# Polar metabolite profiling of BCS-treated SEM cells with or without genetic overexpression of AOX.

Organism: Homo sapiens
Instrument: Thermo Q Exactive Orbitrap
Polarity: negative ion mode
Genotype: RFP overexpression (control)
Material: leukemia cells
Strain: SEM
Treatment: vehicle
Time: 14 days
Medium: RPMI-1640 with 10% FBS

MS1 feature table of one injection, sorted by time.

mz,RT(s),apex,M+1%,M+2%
229.144,121,8.3e4,-,-
197.155,121,8.3e4,-,-
239.165,121,7.6e4,-,-
240.007,121,6.6e4,-,-
283.155,121,6.0e4,-,-
394.965,122,7.1e5,15,-
376.973,122,2.9e5,18,-
480.310,122,1.9e5,40,-
485.085,122,1.1e5,-,-
577.993,122,8.7e4,-,-
386.934,122,8.3e4,-,-
464.315,122,7.1e4,-,-
500.279,122,6.9e4,-,-
478.294,122,6.3e4,-,-
332.985,122,4.3e5,-,-
226.181,122,3.7e5,-,-
138.002,122,2.2e5,-,-
751.554,122,2.2e5,-,-
334.980,122,1.4e5,-,-
179.995,122,9.4e4,-,-
723.520,122,8.9e4,-,-
874.623,122,8.7e4,-,-
215.129,122,8.3e4,-,-
227.038,122,8.2e4,-,-
592.947,122,7.5e4,-,-
464.991,122,6.9e4,-,-
287.223,122,6.8e4,-,-
354.962,123,7.7e5,16,41
482.254,123,2.5e5,49,-
264.061,123,1.1e5,-,-
288.994,123,6.0e4,-,-
270.207,124,7.8e5,15,-
498.289,124,6.3e5,31,-
584.358,124,4.2e5,35,5
214.009,124,3.7e5,-,-
262.064,124,3.0e5,-,-
591.944,124,2.5e5,-,-
301.011,124,1.6e5,-,-
582.342,124,1.3e5,30,-
155.108,124,1.3e5,-,-
303.948,124,1.3e5,-,-
752.561,124,1.2e5,-,-
153.092,124,1.2e5,-,-
896.608,124,9.7e4,-,-
437.267,124,9.4e4,-,-
256.155,124,8.0e4,-,-
273.134,124,7.4e4,-,-
761.551,124,7.3e4,-,-
123.015,124,6.9e4,-,-
240.161,125,9.8e4,-,-
212.012,125,1.1e6,11,-
166.040,125,4.7e5,-,-
149.010,125,4.5e5,-,-
221.082,125,3.1e5,-,-
177.092,125,2.3e5,-,-
199.134,125,2.0e5,-,-
74.007,125,9.8e4,-,-
323.035,125,8.7e4,-,-
149.097,125,6.8e4,-,-
293.196,125,6.1e4,-,-
191.108,125,6.0e4,-,-
279.045,126,2.3e5,12,-
318.968,126,2.0e5,-,-
362.958,126,1.3e5,-,-
249.171,126,1.1e5,-,-
242.052,126,9.1e4,-,-
316.040,126,7.7e4,-,-
201.113,127,4.4e5,-,-
556.327,127,2.2e5,-,-
471.069,127,1.7e5,-,-
211.098,127,1.2e5,-,-
125.097,127,9.7e4,-,-
282.021,127,8.5e4,-,-
873.676,127,7.0e4,-,-
279.000,127,6.7e4,-,-
247.054,127,6.0e4,-,-
243.160,127,5.9e4,-,-
344.027,128,4.3e5,18,-
256.192,128,2.6e5,17,-
168.984,128,1.2e5,-,-
182.009,128,1.0e5,-,-
169.123,128,9.5e4,-,-
463.064,128,8.8e4,17,-
241.108,128,8.7e4,-,-
446.898,128,7.8e4,-,-
263.023,128,7.7e4,-,-
272.187,128,7.6e4,-,-
167.108,128,7.1e4,-,-
557.330,128,6.6e4,-,-
409.236,128,6.5e4,-,-
378.023,129,4.2e5,-,-
334.033,129,9.1e4,-,-
272.062,130,4.0e5,11,-
214.018,130,2.6e5,-,-
347.054,130,2.2e5,-,-
214.181,130,1.8e5,-,-
136.040,130,1.7e5,-,-
154.006,130,1.6e5,-,-
151.010,130,1.4e5,-,-
170.985,130,1.3e5,-,-
307.112,130,1.2e5,-,-
465.018,130,1.2e5,16,-
272.050,130,1.1e5,-,-
284.050,130,1.1e5,-,-
135.971,130,1.0e5,-,-
438.992,130,8.1e4,16,-
239.140,130,7.4e4,-,-
389.126,130,6.6e4,-,-
199.000,130,5.8e4,-,-
302.061,131,6.9e5,17,4
254.052,131,1.2e5,-,-
517.989,131,1.1e5,-,-
393.981,131,8.6e5,13,6
197.996,131,6.1e5,-,-
224.039,131,3.1e5,-,-
185.118,131,2.9e5,-,-
285.219,131,2.1e5,21,-
141.092,131,2.0e5,-,-
199.993,131,1.9e5,-,-
225.150,131,1.8e5,-,-
268.028,131,1.4e5,-,-
213.023,131,1.3e5,-,-
149.036,131,1.1e5,-,-
349.992,131,8.9e4,-,-
241.192,131,7.9e4,-,-
213.077,131,7.3e4,-,-
139.076,131,6.6e4,-,-
201.150,131,6.5e4,-,-
100.986,131,6.2e4,-,-
321.001,132,1.2e5,-,-
348.046,132,5.8e4,-,-
182.038,133,5.5e5,-,-
184.017,133,2.0e5,-,-
184.035,133,1.7e5,-,-
268.073,133,1.6e5,-,-
289.932,133,1.2e5,-,-
243.174,133,1.2e5,-,-
728.563,133,1.0e5,-,-
103.040,133,1.0e5,-,-
260.493,133,7.9e4,-,-
313.058,133,7.0e4,-,-
168.103,133,6.2e4,-,-
448.307,134,5.6e5,31,8
413.064,134,3.9e5,22,8
366.063,134,3.1e5,27,12
233.039,134,7.2e4,-,-
521.993,134,6.6e4,-,-
312.055,134,5.6e5,-,-
295.898,134,4.9e5,7,30
322.073,134,2.8e5,17,-
159.103,134,1.4e5,-,-
213.113,134,9.8e4,-,-
113.061,134,8.0e4,-,-
700.532,134,7.0e4,-,-
570.041,134,6.5e4,-,-
551.940,134,6.3e4,-,-
261.492,134,6.3e4,-,-
681.047,135,1.3e5,32,-
265.029,136,2.1e5,-,-
268.065,136,2.0e5,-,-
536.044,136,1.6e5,15,-
117.056,136,7.0e4,-,-
468.953,137,2.6e5,-,-
318.985,137,2.6e5,12,-
207.012,137,2.5e5,-,-
170.028,137,1.9e5,-,-
127.076,137,1.8e5,-,-
185.028,137,1.7e5,-,-
145.087,137,1.7e5,-,-
514.284,137,1.3e5,33,-
111.045,137,1.1e5,-,-
562.973,137,1.1e5,-,-
285.995,137,1.1e5,-,-
535.023,137,9.2e4,-,-
172.106,137,8.6e4,-,-
154.026,137,7.8e4,-,-
513.994,138,7.4e4,-,-
171.103,139,8.6e5,-,-
279.992,139,6.8e5,13,-
561.970,139,4.0e5,-,-
237.124,139,3.9e5,16,-
178.984,139,3.6e5,-,-
163.077,139,3.1e5,-,-
449.048,139,2.5e5,-,-
241.085,139,1.9e5,-,-
150.020,139,1.7e5,-,-
547.077,139,1.7e5,-,-
423.965,139,1.4e5,-,-
154.087,139,1.4e5,-,-
547.953,139,1.3e5,-,-
381.092,139,1.2e5,-,-
425.081,139,1.1e5,-,-
285.126,139,1.0e5,-,-
355.224,139,1.0e5,-,-
527.973,139,9.9e4,-,-
527.033,139,9.7e4,-,-
223.980,139,9.5e4,-,-
336.996,139,9.4e4,-,-
182.989,139,9.4e4,-,-
175.098,139,9.2e4,-,-
